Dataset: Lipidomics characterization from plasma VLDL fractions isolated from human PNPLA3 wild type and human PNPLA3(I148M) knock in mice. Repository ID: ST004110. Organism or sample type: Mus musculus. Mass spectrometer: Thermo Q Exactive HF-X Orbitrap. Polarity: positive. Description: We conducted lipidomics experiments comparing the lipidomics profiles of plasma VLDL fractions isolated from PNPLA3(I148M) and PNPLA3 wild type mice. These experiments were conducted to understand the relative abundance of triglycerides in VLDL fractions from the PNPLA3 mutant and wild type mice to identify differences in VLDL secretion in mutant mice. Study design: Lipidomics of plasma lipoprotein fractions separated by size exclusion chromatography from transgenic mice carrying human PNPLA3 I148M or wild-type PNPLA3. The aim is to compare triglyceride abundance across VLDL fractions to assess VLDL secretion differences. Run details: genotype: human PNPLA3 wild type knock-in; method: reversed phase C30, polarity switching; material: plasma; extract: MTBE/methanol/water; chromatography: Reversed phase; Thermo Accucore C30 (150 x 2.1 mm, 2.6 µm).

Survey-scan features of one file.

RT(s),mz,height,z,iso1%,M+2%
1432,211.0967,1.4e5,-,-,-
1432,965.0368,1.3e5,-,-,-
1433,305.1573,1.4e5,-,-,-
1433,406.2931,1.9e5,-,-,-
1433,407.3346,1.8e5,-,-,-
1433,440.3140,1.8e5,-,-,-
1433,252.1452,1.7e5,-,-,-
1433,335.9782,1.5e5,-,-,-
1433,281.1722,1.4e5,-,-,-
1433,791.6898,1.4e5,-,-,-
1434,1127.1236,2.0e5,-,-,-
1434,668.6181,1.8e5,-,-,-
1434,271.1764,1.7e5,-,-,-
1434,365.1549,1.5e5,-,-,-
1434,218.1499,1.3e5,-,-,-
1434,225.2074,1.3e5,-,-,-
1435,252.1811,1.5e5,-,-,-
1435,284.1968,1.2e5,-,-,-
1436,766.7172,2.6e5,-,-,-
1436,249.1330,2.1e5,-,-,-
1436,277.2020,2.0e5,-,-,-
1436,222.1713,1.8e5,-,-,-
1436,667.6626,1.5e5,-,-,-
1436,251.1367,1.2e5,-,-,-
1437,281.1221,3.6e5,-,-,-
1437,453.3983,1.5e5,-,-,-
1437,295.1515,1.5e5,-,-,-
1437,211.1441,1.4e5,-,-,-
1437,296.1332,1.4e5,-,-,-
1438,659.6047,3.1e5,-,-,-
1438,240.1531,1.6e5,-,-,-
1438,430.3641,1.6e5,-,-,-
1438,361.2327,1.5e5,-,-,-
1438,213.1711,1.5e5,-,-,-
1438,354.2852,1.5e5,-,-,-
1438,309.1535,1.4e5,-,-,-
1439,250.1297,1.5e5,-,-,-
1439,689.6441,1.4e5,-,-,-
1440,989.8627,3.0e5,-,-,-
1440,222.1348,1.7e5,-,-,-
